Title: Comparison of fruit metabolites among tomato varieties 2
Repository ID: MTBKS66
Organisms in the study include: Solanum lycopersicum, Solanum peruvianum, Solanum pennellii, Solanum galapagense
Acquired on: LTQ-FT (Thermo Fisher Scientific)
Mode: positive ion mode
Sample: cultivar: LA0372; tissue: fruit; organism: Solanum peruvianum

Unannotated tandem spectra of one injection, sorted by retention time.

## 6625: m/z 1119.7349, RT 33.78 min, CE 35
strong (>30%): 779.382 809.373 878.434 956.695 957.354 986.619 1009.777 1050.541 1061.634

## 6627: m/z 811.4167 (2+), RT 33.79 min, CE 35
strong (>30%): 680.214 736.929
medium (5-30%): 666.257 680.954 722.848 788.298 789.082 793.707 802.168 1066.447 1164.576 1165.480 1166.466 1222.524

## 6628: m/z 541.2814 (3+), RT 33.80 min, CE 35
strong (>30%): 736.511
medium (5-30%): 491.346 509.812 525.614 680.046
weak (<5%): 497.858

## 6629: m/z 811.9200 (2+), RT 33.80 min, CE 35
strong (>30%): 680.976 736.748 737.493
medium (5-30%): 666.492 680.219 722.856 723.550 728.631 788.926 793.778 794.479 1165.538 1166.520 1223.534

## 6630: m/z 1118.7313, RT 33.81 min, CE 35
strong (>30%): 608.023 681.038 794.221 941.410 1015.648 1059.066
medium (5-30%): 503.536 795.377

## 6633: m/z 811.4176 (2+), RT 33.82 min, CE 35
strong (>30%): 680.232 736.756 737.464
medium (5-30%): 666.474 681.063 722.767 788.304 789.029 793.736 1066.462 1164.543 1165.517 1166.574 1222.446

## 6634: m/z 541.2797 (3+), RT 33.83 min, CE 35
strong (>30%): 736.568
medium (5-30%): 491.393 509.602 525.689
weak (<5%): 497.881 582.797 680.065

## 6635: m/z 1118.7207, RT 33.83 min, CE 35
strong (>30%): 392.381 505.024 610.523 665.301 666.388 795.662 956.338 981.309 1058.493 1062.209
medium (5-30%): 356.913 667.506 673.006 1100.614

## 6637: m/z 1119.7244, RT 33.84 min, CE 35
strong (>30%): 682.683 816.360 937.899 998.330 1032.562
medium (5-30%): 836.893 1076.288

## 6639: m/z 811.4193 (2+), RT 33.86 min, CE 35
strong (>30%): 680.194 736.778
medium (5-30%): 666.319 680.958 722.932 737.409 788.499 793.581 802.020 1066.485 1164.705 1165.581 1166.505 1222.476

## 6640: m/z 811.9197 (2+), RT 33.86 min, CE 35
strong (>30%): 680.827 736.682 737.441
medium (5-30%): 666.107 666.938 680.183 681.479 723.526 788.871 794.041 1067.540 1165.457 1166.508 1223.544

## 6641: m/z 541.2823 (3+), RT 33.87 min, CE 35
strong (>30%): 736.396 737.008
medium (5-30%): 491.313 509.674 525.849
weak (<5%): 482.093 497.704 582.889 626.367 679.737 680.397

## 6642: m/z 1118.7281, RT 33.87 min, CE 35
strong (>30%): 426.031 623.939 666.365 833.586 901.775 1054.527
medium (5-30%): 637.249 794.525 886.369

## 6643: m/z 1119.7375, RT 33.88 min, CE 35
strong (>30%): 502.605 504.657 552.480 838.148 1077.358 1101.443
medium (5-30%): 795.173 848.202

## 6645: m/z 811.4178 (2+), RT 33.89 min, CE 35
strong (>30%): 680.496 737.114
medium (5-30%): 666.526 679.735 722.831 723.692 736.433 788.483 793.706 1066.421 1164.479 1165.529 1166.510 1222.500

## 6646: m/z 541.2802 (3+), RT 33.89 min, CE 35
strong (>30%): 736.313 737.002
medium (5-30%): 491.413 509.807 525.691 680.093
weak (<5%): 481.975 497.766 524.924

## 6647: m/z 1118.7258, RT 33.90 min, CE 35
strong (>30%): 409.057 893.991 936.225 1037.050 1058.216 1100.390
medium (5-30%): 824.214

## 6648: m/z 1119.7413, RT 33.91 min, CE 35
strong (>30%): 486.682 745.401 795.429 936.551 1101.530
medium (5-30%): 488.408 837.144 1037.831

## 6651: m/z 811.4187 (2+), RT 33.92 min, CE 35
strong (>30%): 680.252 736.815
medium (5-30%): 666.320 681.034 723.048 737.540 788.478 793.254 793.925 1066.553 1164.463 1165.542 1222.648
weak (<5%): 728.127

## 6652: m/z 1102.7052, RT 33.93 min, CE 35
strong (>30%): 665.273 666.256 1084.509
medium (5-30%): 485.437 486.304 608.345 647.346 648.276 892.433 893.341 971.333 989.443 1043.923 1044.615

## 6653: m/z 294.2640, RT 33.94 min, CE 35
strong (>30%): 249.073
weak (<5%): 173.025

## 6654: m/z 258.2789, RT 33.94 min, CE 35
strong (>30%): 240.287

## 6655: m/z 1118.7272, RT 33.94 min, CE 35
strong (>30%): 347.226 753.756 776.047 891.418 939.492 956.240 1012.426 1045.521 1100.618
medium (5-30%): 930.726 959.700 1078.008

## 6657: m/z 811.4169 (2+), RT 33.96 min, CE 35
strong (>30%): 680.370 736.786 737.488
medium (5-30%): 666.190 722.860 728.139 788.344 793.295 793.988 1066.488 1164.588 1165.522 1166.575 1222.554

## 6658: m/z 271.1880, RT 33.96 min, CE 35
strong (>30%): 253.218
medium (5-30%): 147.155 150.950 157.145 173.098 193.101 197.198 211.124 243.019
weak (<5%): 90.947 149.047 229.264 254.232

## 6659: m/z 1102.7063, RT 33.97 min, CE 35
strong (>30%): 665.274 666.368 1084.566
medium (5-30%): 339.234 485.303 486.297 487.323 647.231 648.294 892.438 893.409 971.406 1043.879 1044.522

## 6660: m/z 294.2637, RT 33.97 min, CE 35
strong (>30%): 249.079

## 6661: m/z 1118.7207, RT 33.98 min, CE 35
strong (>30%): 485.955 827.854 1059.934 1100.349
medium (5-30%): 666.596 805.087 855.852 884.721 1082.838

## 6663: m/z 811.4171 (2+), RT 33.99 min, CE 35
strong (>30%): 680.366 736.736 737.531
medium (5-30%): 666.285 681.386 723.019 728.109 788.443 794.040 1066.339 1164.502 1165.542 1166.510 1222.450

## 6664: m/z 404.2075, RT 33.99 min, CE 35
strong (>30%): 282.792 354.369 358.290 372.013 373.380 385.444 386.423 390.025 395.238
medium (5-30%): 204.253 249.871 318.345 326.379 361.282

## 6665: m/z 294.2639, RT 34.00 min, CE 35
strong (>30%): 249.056
weak (<5%): 173.103

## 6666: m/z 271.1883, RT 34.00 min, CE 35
strong (>30%): 253.130
medium (5-30%): 176.911 199.055 201.194 215.189
weak (<5%): 131.000 138.990 144.887 155.087 205.094 226.125 254.023

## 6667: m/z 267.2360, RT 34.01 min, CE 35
strong (>30%): 121.095 240.095 249.139 250.159
medium (5-30%): 105.121 147.006 202.153 203.035 204.050 220.943 222.111 225.104 231.156 239.052

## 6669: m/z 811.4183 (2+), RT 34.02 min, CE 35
strong (>30%): 680.496 736.861
medium (5-30%): 666.083 666.850 679.825 722.985 728.235 737.535 788.404 789.063 793.720 1164.716 1165.570 1222.522

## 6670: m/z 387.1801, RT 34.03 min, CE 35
strong (>30%): 119.078 127.120 263.030 281.058
medium (5-30%): 137.078 145.121 203.081 233.037 245.010 265.234 369.075
weak (<5%): 223.265

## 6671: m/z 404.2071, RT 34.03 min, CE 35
strong (>30%): 292.805 373.448 386.979
medium (5-30%): 139.118 174.223 204.128 263.271 267.958 290.167 326.392 341.020 345.212 385.989 396.302

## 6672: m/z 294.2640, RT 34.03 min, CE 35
strong (>30%): 249.094
weak (<5%): 173.131

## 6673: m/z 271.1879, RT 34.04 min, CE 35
strong (>30%): 253.057
medium (5-30%): 141.063 147.179 187.042 189.087 205.212 229.068 235.081 243.214 247.808
weak (<5%): 191.049 212.249

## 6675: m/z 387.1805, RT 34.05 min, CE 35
strong (>30%): 119.160 127.078 263.117 281.136
medium (5-30%): 137.130 145.147 203.155 233.059 245.078 265.236 369.106
weak (<5%): 185.112

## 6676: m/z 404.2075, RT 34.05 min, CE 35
strong (>30%): 345.862 387.155 402.376
medium (5-30%): 121.132 286.879 304.182 346.933 373.138
weak (<5%): 342.255

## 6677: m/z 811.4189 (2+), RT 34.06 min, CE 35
strong (>30%): 680.231 736.899
medium (5-30%): 666.213 680.978 722.864 737.839 788.297 788.931 793.769 1164.430 1165.516 1222.561
weak (<5%): 728.089 1066.491

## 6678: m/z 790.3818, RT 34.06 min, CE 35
strong (>30%): 265.247 643.278 644.434 659.026 754.666 772.348 773.625
medium (5-30%): 314.874 413.903 546.240 587.389 591.377 627.290 746.189

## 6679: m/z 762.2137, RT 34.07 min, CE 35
strong (>30%): 310.042 377.932
medium (5-30%): 377.183
weak (<5%): 303.276 376.104 637.267 745.763

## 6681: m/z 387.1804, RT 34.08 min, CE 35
strong (>30%): 119.160 127.099 263.112 265.223 280.966
medium (5-30%): 137.095 145.085 203.069 233.093 245.075 369.193
weak (<5%): 214.872 223.183

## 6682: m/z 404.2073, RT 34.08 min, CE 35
strong (>30%): 373.354 387.317 389.407 395.222
medium (5-30%): 171.999 266.905 274.226 305.263 309.081 358.205

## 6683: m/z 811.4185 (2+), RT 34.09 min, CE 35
strong (>30%): 680.228 736.763 737.498
medium (5-30%): 666.255 680.955 722.896 788.507 793.641 1066.505 1164.499 1165.475 1166.556 1222.473
weak (<5%): 995.434

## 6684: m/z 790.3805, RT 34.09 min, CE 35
strong (>30%): 625.678 741.750 755.179 772.402
medium (5-30%): 436.180 510.664 521.933 578.230 584.605 685.206 692.349 722.643

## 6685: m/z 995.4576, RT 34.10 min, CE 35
strong (>30%): 864.479
medium (5-30%): 446.440 654.278 765.388 766.673 785.443 816.322 820.794 861.542 863.461 881.609 897.691 967.834 977.448

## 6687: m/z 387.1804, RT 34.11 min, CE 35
strong (>30%): 119.063 127.063 263.040 281.039
medium (5-30%): 137.084 145.017 232.962 244.960 265.136 369.139
weak (<5%): 172.921 202.892

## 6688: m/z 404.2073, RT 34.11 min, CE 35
strong (>30%): 387.097 395.294
medium (5-30%): 199.194 220.119 226.145 287.216 310.187 344.230 372.096 373.349 386.145
weak (<5%): 154.171 368.455

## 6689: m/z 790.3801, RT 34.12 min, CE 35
strong (>30%): 522.165 549.122 579.364 629.288 638.493 653.302 677.791 717.083 721.955 773.286
medium (5-30%): 253.136 523.241 668.711 745.939

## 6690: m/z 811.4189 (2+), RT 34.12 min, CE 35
strong (>30%): 680.181 736.771 737.554
medium (5-30%): 666.213 681.031 722.799 723.543 788.280 789.024 793.700 1164.664 1165.619 1166.558 1222.516

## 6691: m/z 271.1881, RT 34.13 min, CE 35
strong (>30%): 129.109 253.171
medium (5-30%): 77.025 109.032 157.080 160.811 171.071 207.890 210.828 215.041 239.038 242.822
weak (<5%): 143.074

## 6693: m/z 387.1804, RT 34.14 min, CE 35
strong (>30%): 119.042 127.024 263.035 265.194 281.167
medium (5-30%): 137.126 145.070 233.061 245.042 369.090
weak (<5%): 173.015 202.917

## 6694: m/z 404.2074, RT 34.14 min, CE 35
strong (>30%): 359.226 376.072 386.988 388.283 396.153
medium (5-30%): 267.213 278.034 283.283 290.059 336.047 346.042 373.336 376.842 381.246

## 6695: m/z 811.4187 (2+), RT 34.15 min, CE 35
strong (>30%): 680.212 736.753 737.484
medium (5-30%): 666.191 680.992 722.802 788.291 789.016 793.577 1066.493 1164.534 1165.522 1166.500 1222.607

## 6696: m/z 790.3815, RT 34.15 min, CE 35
strong (>30%): 323.363 523.726 642.942 691.796 716.534 764.731 773.104
medium (5-30%): 404.039 481.528 565.252 591.244 625.415

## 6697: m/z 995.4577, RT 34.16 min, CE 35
strong (>30%): 808.744 864.557
medium (5-30%): 478.420 601.865 655.479 680.123 726.283 766.421 783.119 786.384 833.425 836.254 967.299 976.647

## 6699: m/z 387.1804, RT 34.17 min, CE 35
strong (>30%): 127.081 263.009 265.051 281.133
medium (5-30%): 119.027 137.160 145.120 203.124 233.132 245.066 369.253
weak (<5%): 214.777 223.259

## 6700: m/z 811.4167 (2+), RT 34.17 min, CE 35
strong (>30%): 680.234 736.758 737.562
medium (5-30%): 666.459 680.976 722.779 728.113 788.296 788.979 793.570 1066.520 1164.487 1165.506 1222.675
